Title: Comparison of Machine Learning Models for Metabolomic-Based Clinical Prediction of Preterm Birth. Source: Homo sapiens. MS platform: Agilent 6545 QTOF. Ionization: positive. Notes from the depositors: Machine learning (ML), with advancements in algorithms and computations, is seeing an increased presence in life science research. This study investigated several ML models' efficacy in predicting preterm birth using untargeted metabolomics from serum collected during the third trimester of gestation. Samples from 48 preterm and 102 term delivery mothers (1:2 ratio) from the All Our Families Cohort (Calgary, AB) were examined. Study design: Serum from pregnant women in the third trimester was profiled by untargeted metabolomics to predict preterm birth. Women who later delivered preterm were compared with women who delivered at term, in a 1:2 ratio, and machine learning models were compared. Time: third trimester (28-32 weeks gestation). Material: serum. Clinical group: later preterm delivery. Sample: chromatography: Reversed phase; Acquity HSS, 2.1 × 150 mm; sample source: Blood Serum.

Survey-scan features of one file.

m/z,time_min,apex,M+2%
804.841,0.82,8.9e2,-
310.911,0.82,7.9e2,-
872.828,0.82,7.4e2,-
940.816,0.82,6.4e2,-
242.925,0.83,4.3e3,-
448.178,0.83,2.4e3,-
600.880,0.83,8.2e2,-
514.873,0.83,5.7e2,-
364.052,0.83,8.3e2,-
221.018,0.84,3.3e3,-
484.052,0.84,3.2e3,-
556.858,0.84,2.2e3,-
624.845,0.84,2.0e3,-
552.039,0.84,8.8e2,-
620.026,0.84,6.7e2,-
420.883,0.84,3.7e3,-
352.896,0.84,3.1e3,-
488.870,0.84,2.1e3,-
422.880,0.84,9.7e2,-
410.854,0.85,1.4e3,-
284.908,0.85,1.1e3,-
478.841,0.85,9.9e2,-
342.867,0.85,9.6e2,-
232.896,0.85,9.1e2,-
412.851,0.85,8.1e2,-
546.828,0.85,7.6e2,-
474.023,0.85,5.7e2,-
274.880,0.85,6.9e2,-
400.826,0.85,6.4e2,-
344.864,0.85,5.7e2,-
402.822,0.85,5.5e2,-
406.036,0.86,5.8e2,-
553.167,0.87,6.0e2,-
266.849,0.87,6.9e2,-
317.158,0.88,2.5e3,-
208.890,0.88,9.3e2,-
264.851,0.88,5.9e2,-
206.894,0.88,1.8e3,-
383.115,0.90,2.7e3,-
193.155,0.90,1.4e3,-
151.144,0.90,6.5e2,-
494.840,0.90,5.6e2,-
256.820,0.91,2.5e3,-
60.055,0.91,1.4e3,-
258.817,0.91,1.3e3,-
177.134,0.91,1.2e3,-
219.026,0.91,1.1e3,-
430.695,0.91,8.7e2,-
432.691,0.91,8.3e2,-
374.733,0.91,7.5e2,-
490.650,0.91,7.1e2,-
189.134,0.91,6.6e2,-
312.781,0.91,6.5e2,-
106.086,0.92,8.1e2,-
96.922,0.92,7.5e2,-
173.114,0.92,7.4e2,-
370.739,0.92,6.0e2,-
156.042,0.92,5.6e2,-
316.775,0.92,7.2e2,-
154.058,0.92,6.4e2,-
80.947,0.93,3.1e3,-
254.823,0.93,1.8e3,-
196.864,0.93,1.5e3,-
372.736,0.93,1.1e3,-
314.778,0.93,1.1e3,-
82.945,0.93,8.6e2,-
230.953,0.93,6.6e2,-
182.058,0.93,3.6e3,-
198.862,0.93,1.4e3,-
318.968,0.93,1.1e3,-
279.142,0.93,9.4e2,-
160.034,0.93,8.6e2,-
398.004,0.93,8.2e2,-
455.963,0.93,6.4e2,-
247.201,0.94,2.3e3,-
309.177,0.94,1.5e3,-
305.206,0.94,1.0e3,-
172.994,0.94,5.4e2,-
228.170,0.94,2.2e3,-
378.924,0.94,7.4e2,-
164.029,0.94,7.0e2,-
320.965,0.94,6.9e2,-
214.141,0.95,2.3e3,-
332.166,0.95,1.2e3,-
287.195,0.95,2.0e3,-
396.007,0.95,1.4e3,-
261.011,0.95,1.2e3,-
291.190,0.95,1.2e3,-
365.299,0.95,6.5e2,-
376.927,0.95,6.2e2,-
174.149,0.96,2.7e3,-
100.112,0.96,2.7e3,-
162.050,0.96,1.2e3,-
143.117,0.96,1.1e3,-
270.957,0.96,1.1e3,-
215.139,0.96,8.8e2,-
215.175,0.96,8.1e2,-
155.118,0.96,5.5e2,-
302.121,0.97,2.2e3,-
158.118,0.97,1.7e3,-
180.101,0.97,1.6e3,-
174.122,0.97,1.3e3,-
158.153,0.97,1.1e3,-
146.092,0.97,1.1e3,-
176.127,0.97,9.4e2,-
208.154,0.97,8.9e2,-
453.965,0.97,6.8e2,-
186.148,0.97,5.9e2,-
205.063,0.97,5.8e2,-
123.092,0.97,8.1e2,-
257.160,0.98,1.9e3,-
169.058,0.98,1.6e3,-
154.084,0.98,9.8e2,-
320.157,0.98,8.3e2,-
227.125,0.98,3.1e3,-
147.076,0.98,2.7e3,-
275.170,0.98,1.2e3,-
242.100,0.98,5.4e2,-
141.070,0.99,8.3e2,-
172.133,0.99,6.0e2,-
224.127,0.99,5.6e2,-
230.158,1.00,1.6e3,-
213.123,1.01,2.5e3,-
241.154,1.01,2.1e3,-
208.069,1.01,1.5e3,-
174.095,1.01,6.1e2,-
200.089,1.01,5.5e2,-
174.013,1.01,8.2e2,-
172.040,1.01,7.0e2,-
186.112,1.02,2.3e3,-
282.095,1.02,1.5e3,-
198.074,1.02,1.4e3,-
170.092,1.02,6.7e2,-
219.083,1.02,6.7e2,-
170.079,1.02,6.5e2,-
214.070,1.03,4.0e3,-
182.081,1.03,3.7e3,-
199.111,1.03,3.1e3,-
152.068,1.03,2.0e3,-
120.065,1.03,1.8e3,-
172.096,1.03,8.7e2,-
142.047,1.03,8.6e2,-
156.063,1.03,8.0e2,-
216.097,1.03,7.9e2,-
178.107,1.03,7.3e2,-
136.075,1.03,6.8e2,-
208.094,1.03,6.1e2,-
214.128,1.03,5.8e2,-
281.141,1.03,5.5e2,-
188.128,1.03,1.5e3,-
128.070,1.03,1.4e3,-
289.088,1.03,1.2e3,-
291.104,1.03,9.1e2,-
156.138,1.03,9.0e2,-
110.071,1.03,7.3e2,-
169.035,1.04,3.5e3,-
262.127,1.04,2.0e3,-
168.064,1.04,1.7e3,-
146.082,1.04,1.6e3,-
240.083,1.04,1.4e3,-
204.123,1.04,9.7e2,-
210.073,1.04,8.0e2,-
150.058,1.04,3.8e3,-
260.112,1.04,2.3e3,-
190.107,1.04,1.4e3,-
232.117,1.04,1.1e3,-
133.079,1.04,9.3e2,-
133.031,1.04,9.1e2,-
212.089,1.04,7.1e2,-
108.044,1.04,6.8e2,-
282.118,1.04,5.8e2,-
192.086,1.05,2.1e3,-
229.118,1.05,1.5e3,-
202.107,1.05,1.0e3,-
184.057,1.05,5.8e2,-
220.117,1.05,1.3e3,-
217.118,1.05,7.6e2,-
188.092,1.06,1.6e3,-
231.083,1.06,1.4e3,-
90.054,1.06,7.2e2,-
127.047,1.07,2.1e3,-
187.109,1.07,7.3e2,-
104.070,1.07,7.3e2,-
216.123,1.07,6.7e2,-
213.036,1.08,1.1e3,-
228.083,1.08,9.9e2,-
152.031,1.09,7.3e2,-
70.065,1.09,1.2e3,-
276.143,1.09,6.9e2,-
127.072,1.09,5.9e2,-
86.096,1.10,3.2e3,-
175.047,1.11,1.3e3,-
154.047,1.12,2.4e3,-
294.153,1.12,1.7e3,-
100.075,1.12,7.6e2,-
182.950,1.14,1.0e3,-
153.065,1.15,1.5e3,-
172.956,1.15,6.5e2,-
98.984,1.15,8.7e2,-
90.091,1.16,1.1e3,-
202.060,1.16,8.7e2,-
131.929,1.16,1.2e3,-
168.076,1.16,6.0e2,-
223.048,1.17,1.2e3,-
89.070,1.17,9.3e2,-
261.021,1.17,1.8e3,-
156.036,1.18,1.6e3,-
164.920,1.18,7.5e2,-
142.938,1.18,6.0e2,-
188.000,1.19,1.3e3,-
113.030,1.19,1.2e3,-
321.015,1.19,8.2e2,-
238.013,1.19,2.3e3,-
209.059,1.19,2.2e3,-
81.009,1.19,1.0e3,-
194.556,1.19,8.4e2,-
158.049,1.20,1.4e3,-
94.504,1.20,1.2e3,-
114.025,1.21,1.3e3,-
286.043,1.21,1.1e3,-
145.047,1.21,5.4e2,-
112.990,1.22,1.0e3,-
112.530,1.22,3.5e3,-
103.022,1.22,2.7e3,-
113.963,1.22,2.4e3,-
104.039,1.22,1.5e3,-
193.997,1.22,1.3e3,-
94.017,1.22,6.4e2,-
85.498,1.22,6.2e2,-
158.963,1.22,6.1e2,-
66.004,1.23,1.5e3,-
89.507,1.23,1.1e3,-
136.047,1.23,9.7e2,-
120.014,1.23,9.1e2,-
140.068,1.24,3.9e3,-
192.979,1.24,2.9e3,-
215.069,1.24,2.2e3,-
72.937,1.24,1.4e3,-
86.517,1.24,1.3e3,-
270.107,1.24,8.3e2,-
137.019,1.24,6.4e2,-
132.004,1.24,6.3e2,-
126.054,1.25,1.5e3,-
313.079,1.25,1.3e3,-
196.042,1.25,1.3e3,-
248.080,1.25,6.1e2,-
135.003,1.25,3.6e3,-
229.117,1.25,2.1e3,-
156.063,1.25,1.2e3,-
203.138,1.25,1.2e3,-
140.031,1.25,1.0e3,-
391.075,1.25,1.0e3,-
167.088,1.25,6.2e2,-
108.044,1.25,5.5e2,-
278.121,1.25,5.4e2,-
302.120,1.26,4.1e3,-
284.169,1.26,2.4e3,-
187.108,1.26,1.4e3,-
287.650,1.26,1.0e3,-
318.078,1.26,7.7e2,-
230.063,1.26,7.1e2,-
309.164,1.26,6.8e2,-
251.042,1.26,6.0e2,-
143.117,1.26,5.9e2,-
388.228,1.26,5.7e2,-
199.114,1.26,3.8e3,-
293.169,1.26,2.1e3,-
244.121,1.26,1.7e3,-
246.097,1.26,1.2e3,-
103.054,1.26,8.5e2,-
247.129,1.26,8.5e2,-
155.081,1.26,8.3e2,-
267.058,1.26,7.8e2,-
184.107,1.26,7.5e2,-
217.124,1.26,7.1e2,-
204.085,1.26,7.1e2,-
153.040,1.26,7.0e2,-
104.070,1.26,6.9e2,-
337.062,1.26,5.9e2,-
293.242,1.26,5.7e2,-
359.044,1.26,5.5e2,-
208.154,1.27,3.9e3,-
128.070,1.27,3.8e3,-
104.053,1.27,3.7e3,-
174.149,1.27,3.6e3,-
204.063,1.27,3.5e3,-
148.096,1.27,3.2e3,-
312.110,1.27,2.9e3,-
216.097,1.27,2.9e3,-
176.091,1.27,2.6e3,-
186.148,1.27,2.5e3,-
152.031,1.27,2.5e3,-
172.096,1.27,2.4e3,-
219.096,1.27,2.1e3,-
216.123,1.27,2.0e3,-
158.117,1.27,1.9e3,-
191.019,1.27,1.7e3,-
110.059,1.27,1.7e3,-
114.054,1.27,1.6e3,-
248.112,1.27,1.4e3,-
206.138,1.27,1.4e3,-
242.102,1.27,1.2e3,-
299.195,1.27,1.2e3,-
126.065,1.27,1.2e3,-
143.032,1.27,1.1e3,-
170.081,1.27,1.1e3,-
310.146,1.27,1.0e3,-
260.159,1.27,1.0e3,-
201.122,1.27,1.0e3,-
139.050,1.27,9.6e2,-
227.138,1.27,9.6e2,-
175.112,1.27,9.5e2,-
158.092,1.27,9.4e2,-
56.049,1.27,9.0e2,-
245.151,1.27,9.0e2,-
246.135,1.27,8.8e2,-
318.118,1.27,8.2e2,-
275.123,1.27,8.1e2,-
386.200,1.27,8.0e2,-
348.163,1.27,7.9e2,-
250.127,1.27,7.8e2,-
315.190,1.27,7.8e2,-
245.122,1.27,7.8e2,-
240.084,1.27,7.7e2,-
116.106,1.27,7.7e2,-
174.077,1.27,7.6e2,-
206.102,1.27,7.5e2,-
233.115,1.27,7.5e2,-
315.001,1.27,7.0e2,-
339.138,1.27,6.0e2,-
366.114,1.27,5.7e2,-
325.158,1.27,5.7e2,-
311.164,1.27,5.6e2,-
309.142,1.27,5.5e2,-
224.148,1.27,5.5e2,-
305.082,1.27,5.5e2,-
124.075,1.27,3.4e3,-
311.195,1.27,3.3e3,-
232.117,1.27,3.3e3,-
100.075,1.27,3.0e3,-
217.067,1.27,2.9e3,-
205.067,1.27,2.8e3,-
215.175,1.27,2.7e3,-
153.065,1.27,2.7e3,-
124.086,1.27,2.3e3,-
138.090,1.27,2.1e3,-
198.112,1.27,2.1e3,-
234.132,1.27,1.8e3,-
152.068,1.27,1.6e3,-
102.054,1.27,1.5e3,-
259.128,1.27,1.5e3,-
326.121,1.27,1.4e3,-
234.096,1.27,1.4e3,-
236.998,1.27,1.3e3,-
172.133,1.27,1.3e3,-
200.127,1.27,1.2e3,-
208.066,1.27,1.2e3,-
156.101,1.27,1.2e3,-
357.164,1.27,9.6e2,-
102.127,1.27,9.5e2,-
230.112,1.27,9.5e2,-
110.070,1.27,8.9e2,-
132.066,1.27,8.7e2,-
228.122,1.27,8.5e2,-
328.221,1.27,8.5e2,-
174.991,1.27,8.4e2,-
125.072,1.27,7.4e2,-
203.105,1.27,7.2e2,-
176.127,1.27,7.0e2,-
326.242,1.27,6.2e2,-
171.112,1.27,6.0e2,-
157.097,1.27,6.0e2,-
162.076,1.27,6.0e2,-
128.106,1.27,5.9e2,-
251.174,1.27,5.4e2,-
363.152,1.27,5.4e2,-
204.123,1.28,1.6e3,-
226.107,1.28,1.5e3,-
214.107,1.28,1.5e3,-
219.083,1.28,1.4e3,-
171.148,1.28,1.2e3,-
210.111,1.28,1.1e3,-
224.063,1.28,9.4e2,-
176.549,1.28,8.5e2,-
84.044,1.28,8.1e2,-
227.103,1.28,8.0e2,-
263.109,1.28,5.9e2,-
180.101,1.29,4.1e3,-
241.154,1.29,2.0e3,-
172.040,1.29,1.3e3,-
184.058,1.29,1.0e3,-
170.091,1.29,7.7e2,-
226.045,1.29,6.5e2,-
324.163,1.29,6.2e2,-
267.169,1.29,5.9e2,-
196.096,1.29,5.5e2,-
222.132,1.29,5.4e2,-
168.063,1.29,3.6e3,-
89.070,1.29,3.1e3,-
316.135,1.29,2.3e3,-
